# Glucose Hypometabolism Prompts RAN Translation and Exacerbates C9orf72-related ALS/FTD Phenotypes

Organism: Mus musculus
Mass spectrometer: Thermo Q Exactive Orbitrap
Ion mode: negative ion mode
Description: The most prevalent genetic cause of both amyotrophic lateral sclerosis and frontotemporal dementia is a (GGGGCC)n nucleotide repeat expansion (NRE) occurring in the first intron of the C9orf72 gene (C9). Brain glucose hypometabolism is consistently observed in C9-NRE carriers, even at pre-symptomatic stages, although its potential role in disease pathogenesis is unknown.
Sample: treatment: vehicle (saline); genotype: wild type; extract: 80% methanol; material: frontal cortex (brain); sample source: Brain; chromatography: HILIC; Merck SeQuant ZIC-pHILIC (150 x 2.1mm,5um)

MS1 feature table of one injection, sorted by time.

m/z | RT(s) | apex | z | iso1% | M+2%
270.047 | 567 | 2.2e4 | - | - | -
185.118 | 567 | 1.9e4 | - | - | -
305.055 | 567 | 1.8e4 | - | - | -
175.072 | 569 | 1.5e5 | - | - | -
344.102 | 569 | 1.1e5 | - | - | -
195.044 | 569 | 9.6e4 | - | - | -
421.028 | 569 | 6.7e4 | - | - | -
241.094 | 569 | 6.4e4 | - | - | -
347.026 | 569 | 5.7e4 | - | - | -
784.150 | 569 | 5.4e4 | 1 | 37 | -
232.094 | 569 | 5.1e4 | - | - | -
125.900 | 569 | 4.8e4 | - | - | -
320.062 | 569 | 4.5e4 | - | - | -
356.066 | 569 | 3.4e4 | - | - | -
338.099 | 569 | 2.4e4 | - | - | -
225.062 | 569 | 1.9e4 | - | - | -
308.099 | 570 | 9.0e4 | - | - | -
353.072 | 570 | 7.4e4 | - | - | -
469.168 | 570 | 6.8e4 | - | - | -
269.088 | 570 | 4.6e4 | - | - | -
286.069 | 570 | 4.2e4 | - | - | -
426.130 | 570 | 2.9e4 | - | - | -
237.008 | 570 | 2.6e4 | - | - | -
172.061 | 570 | 2.5e4 | - | - | -
316.266 | 570 | 2.2e4 | - | - | -
152.072 | 570 | 2.2e4 | - | - | -
338.055 | 570 | 2.0e4 | - | - | -
173.093 | 570 | 2.0e4 | - | - | -
901.371 | 570 | 2.0e4 | - | - | -
168.066 | 570 | 1.9e4 | - | - | -
95.014 | 570 | 1.9e4 | - | - | -
318.096 | 571 | 1.2e5 | - | - | -
171.006 | 571 | 1.1e5 | - | - | -
671.286 | 571 | 3.6e4 | - | - | -
203.104 | 571 | 3.3e4 | - | - | -
199.170 | 571 | 2.8e4 | - | - | -
361.125 | 571 | 2.3e4 | - | - | -
179.045 | 571 | 2.1e4 | - | - | -
302.101 | 572 | 1.9e5 | 1 | 15 | -
573.219 | 572 | 1.3e5 | 1 | 20 | -
